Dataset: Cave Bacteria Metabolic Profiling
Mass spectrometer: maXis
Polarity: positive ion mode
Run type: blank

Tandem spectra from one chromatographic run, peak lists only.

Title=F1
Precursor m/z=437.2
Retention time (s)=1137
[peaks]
76.2,7 153.1,8 163.1,7 165.2,8 168.9,9 171.0,9 172.1,7 184.9,9 203.2,7 203.5,7
208.9,7 216.0,8 230.0,7 236.1,8 238.9,9 242.3,6 245.0,7 249.0,7 250.2,6 252.9,7
269.0,6 275.0,8 295.1,7 297.2,7 298.4,8 300.2,6 322.2,7 334.2,8 350.4,7 363.2,7
394.3,8 395.7,7 396.0,7 435.2,8 437.2,100 437.4,7

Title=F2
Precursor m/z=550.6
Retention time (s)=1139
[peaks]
137.1,5 158.1,6 177.2,6 187.6,5 188.5,6 190.9,5 212.9,6 220.9,6 230.8,6 247.1,5
250.9,5 254.1,6 269.0,5 296.3,5 298.3,12 319.2,6 344.2,5 347.2,5 368.2,5 384.3,5
395.2,6 459.3,5 481.1,5 481.3,7 482.4,5 501.0,5 505.7,5 516.8,6 530.5,5 547.3,5
548.4,5 548.5,8 550.3,5 550.5,8 550.6,100 550.7,7

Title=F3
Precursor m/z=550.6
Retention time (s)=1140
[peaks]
117.6,11 126.1,8 136.1,8 153.3,9 158.1,7 188.1,8 214.2,7 229.0,7 234.1,8 252.9,8
271.0,9 284.8,7 285.8,10 296.3,8 326.4,7 327.2,7 351.2,8 362.3,8 385.3,9 397.3,8
432.1,8 433.3,10 435.8,7 459.4,7 465.2,8 467.3,8 503.4,8 506.1,9 514.1,10 530.1,9
548.4,15 548.5,9 550.6,7 550.6,100 550.7,8 550.8,7

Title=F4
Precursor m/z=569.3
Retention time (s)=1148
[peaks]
158.1,12 159.0,21 159.1,14 165.1,13 172.1,10 173.1,11 184.9,12 184.9,11 185.9,10 205.0,11
226.9,14 227.1,17 233.2,12 236.1,11 242.9,10 243.9,12 247.5,12 268.1,13 284.8,15 285.1,9
299.0,9 312.3,18 327.0,10 337.3,11 351.2,14 358.6,29 361.0,11 369.1,12 402.3,11 466.3,11
494.3,11 514.5,11 567.1,10 569.0,11 569.3,100 569.6,10

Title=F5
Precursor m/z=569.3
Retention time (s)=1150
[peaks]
78.4,13 137.1,9 158.1,10 179.1,8 184.9,13 229.0,8 246.9,9 252.9,10 284.3,15 301.2,11
311.3,9 312.1,10 312.8,9 327.2,9 338.2,10 343.2,14 356.3,9 366.0,10 371.1,8 373.3,8
376.0,8 377.2,8 412.9,8 454.2,9 485.1,9 495.8,10 504.9,8 510.1,15 523.5,13 538.1,8
551.6,10 553.3,10 566.6,9 567.4,9 569.3,100 569.5,8

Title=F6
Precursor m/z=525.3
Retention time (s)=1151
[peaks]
96.1,8 108.0,9 127.0,8 159.0,8 163.2,7 173.1,8 184.9,30 189.1,10 218.9,7 237.2,7
240.1,8 270.3,7 276.6,7 283.3,7 284.8,10 290.4,8 305.1,8 308.2,8 318.2,7 342.1,11
346.8,9 348.2,8 356.2,8 399.4,11 402.7,7 417.4,7 432.6,7 444.2,8 485.3,8 522.6,17
523.3,9 523.3,7 523.4,9 523.6,12 525.1,10 525.3,100

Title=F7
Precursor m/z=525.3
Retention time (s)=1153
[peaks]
111.0,6 121.5,6 123.1,6 133.1,6 160.0,5 179.0,6 183.1,6 184.9,8 205.2,5 233.2,5
244.2,5 253.0,5 284.8,7 302.2,5 302.8,6 311.0,5 321.3,5 332.2,7 337.8,6 344.8,5
345.2,6 382.4,5 396.0,6 408.7,5 424.1,5 459.4,6 459.9,6 483.4,5 505.3,5 522.6,12
523.3,10 523.4,6 523.6,6 523.7,7 525.0,5 525.3,100

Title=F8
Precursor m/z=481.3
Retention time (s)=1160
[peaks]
108.1,7 140.2,7 149.0,6 159.0,7 172.1,5 183.0,5 183.0,5 184.0,4 184.9,5 185.0,6
185.1,6 220.9,5 221.0,5 224.2,9 261.1,7 266.9,5 269.1,7 270.9,5 272.9,5 303.8,5
304.0,5 309.0,6 351.3,5 372.1,5 389.7,5 392.8,5 409.9,8 425.8,5 432.3,5 456.6,5
461.4,6 463.9,5 472.4,6 479.3,5 481.3,100 481.3,13

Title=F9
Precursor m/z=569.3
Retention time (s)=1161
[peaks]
78.4,8 100.2,7 117.3,7 119.5,9 152.1,6 152.3,9 159.0,8 166.1,9 172.1,6 175.0,9
189.9,9 226.9,7 249.1,7 252.9,6 266.1,8 268.1,7 268.8,7 284.9,7 286.8,9 296.6,7
297.0,7 301.2,9 305.7,6 306.1,8 306.9,8 320.9,7 346.8,6 354.9,7 379.0,7 391.2,7
405.3,8 412.1,6 480.6,9 529.4,6 567.3,13 569.3,100

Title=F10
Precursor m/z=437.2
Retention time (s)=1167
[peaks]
56.1,8 112.1,9 130.0,11 130.1,13 155.0,9 155.0,8 159.0,9 164.0,9 172.0,9 172.1,18
179.0,11 181.0,7 183.0,12 183.1,10 184.9,18 185.0,8 185.9,8 209.9,7 210.0,7 225.1,9
238.9,10 239.0,7 248.8,7 254.9,8 262.1,8 265.8,9 270.9,9 278.9,8 280.8,10 290.0,8
297.8,8 314.3,7 328.8,8 392.2,8 437.2,100 437.4,7

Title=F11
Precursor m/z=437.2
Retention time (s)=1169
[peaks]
62.4,8 99.0,9 117.0,8 125.2,7 126.4,7 160.2,11 169.0,5 173.0,5 184.9,6 193.1,7
193.9,7 194.4,7 199.0,6 202.0,6 203.0,6 213.0,5 231.9,7 232.9,6 236.9,8 248.9,7
253.9,6 266.8,6 275.0,6 287.3,7 296.8,8 297.9,5 316.8,6 331.2,6 331.9,7 334.8,6
359.2,7 372.4,7 385.1,6 437.2,6 437.2,100 437.3,8

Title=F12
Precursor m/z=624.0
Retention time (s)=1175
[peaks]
332.0,2 352.0,2 394.0,4 414.0,2 416.0,3 456.0,4 476.0,4 478.0,9 540.0,12 541.0,3
558.0,4 622.0,100 624.0,3

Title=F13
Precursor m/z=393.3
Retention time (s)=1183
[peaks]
135.0,55 151.0,13 152.0,11 158.1,13 163.0,12 164.0,11 169.0,17 170.9,11 173.0,11 176.9,22
178.9,48 179.9,12 186.0,11 186.9,14 197.0,26 206.0,12 222.8,12 234.0,11 238.9,15 243.4,13
243.8,12 246.8,11 253.9,12 263.1,11 272.9,15 289.5,11 290.9,11 294.8,11 302.8,11 316.2,12
327.2,18 329.9,11 330.8,11 350.8,13 391.2,19 393.2,100

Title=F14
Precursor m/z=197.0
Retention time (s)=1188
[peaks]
72.0,11 100.9,10 100.9,11 102.9,10 105.1,9 109.0,9 110.0,27 114.7,11 115.9,11 118.9,13
119.0,11 126.1,12 129.2,14 130.9,9 132.9,11 133.0,22 134.0,10 135.0,100 135.2,9 136.0,19
137.0,9 139.9,12 144.9,12 147.0,11 151.0,12 153.0,18 156.0,10 158.0,13 158.0,10 160.0,10
162.9,9 167.0,10 169.1,12 171.0,11 178.1,11 192.0,10

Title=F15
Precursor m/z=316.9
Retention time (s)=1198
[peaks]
64.9,7 100.0,7 100.9,11 114.1,8 115.0,8 116.9,9 128.9,9 135.0,16 136.0,9 146.9,13
148.0,7 154.4,9 163.0,100 163.5,9 170.0,9 172.1,14 174.9,7 176.0,9 178.9,8 178.9,7
181.0,32 182.0,7 186.9,8 196.9,10 199.0,9 199.0,7 210.9,12 214.9,8 230.9,7 232.9,8
234.1,7 238.9,12 241.0,12 269.1,8 272.9,8 274.9,9

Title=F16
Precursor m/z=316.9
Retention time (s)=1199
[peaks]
102.0,6 107.8,7 110.5,6 118.9,6 122.0,6 123.1,6 143.0,6 150.1,6 157.0,7 157.9,7
163.0,100 164.0,6 172.1,7 178.9,13 178.9,7 180.9,5 181.0,27 185.9,5 193.0,6 194.0,5
194.9,9 196.9,11 197.9,5 199.0,9 201.0,6 201.9,6 204.9,6 212.9,7 212.9,11 227.9,5
230.9,10 232.9,11 251.9,9 256.9,7 272.8,5 273.1,7

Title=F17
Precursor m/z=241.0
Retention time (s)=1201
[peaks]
47.6,6 58.5,7 74.1,7 85.0,6 102.0,7 116.9,6 118.9,7 124.8,9 129.0,6 133.0,8
133.9,6 135.0,12 135.0,18 137.0,7 137.1,7 138.0,8 147.0,6 147.1,6 152.9,7 153.0,9
153.0,7 160.0,7 160.8,7 163.0,100 165.0,7 165.0,8 172.1,10 180.9,12 181.0,65 181.9,7
184.9,7 199.0,12 199.9,7 209.1,6 212.9,7 217.1,7

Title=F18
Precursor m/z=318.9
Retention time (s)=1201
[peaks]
62.5,4 80.1,5 115.3,4 118.9,4 126.9,4 135.0,6 135.0,7 143.3,5 151.0,4 158.1,7
161.0,4 162.7,4 163.0,100 164.0,4 165.0,4 167.0,4 172.1,7 180.0,6 181.0,32 183.0,7
194.9,16 199.0,11 200.9,5 212.9,8 214.9,4 216.9,5 230.9,5 235.8,7 238.9,10 241.0,6
244.9,5 256.9,4 268.9,4 271.9,4 292.9,4 293.9,4

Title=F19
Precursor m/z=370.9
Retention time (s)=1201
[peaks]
92.5,18 103.0,27 111.0,32 133.7,17 134.0,21 135.0,100 143.0,24 143.0,20 145.9,18 147.0,25
148.0,18 151.0,20 153.0,17 176.9,30 178.9,68 186.9,34 197.0,56 202.9,22 214.9,85 219.1,21
222.9,17 232.9,49 248.9,27 250.9,62 270.5,22 272.9,39 272.9,17 279.5,18 283.0,18 287.0,18
288.5,20 292.9,21 297.5,40 310.9,20 313.9,17 356.0,28
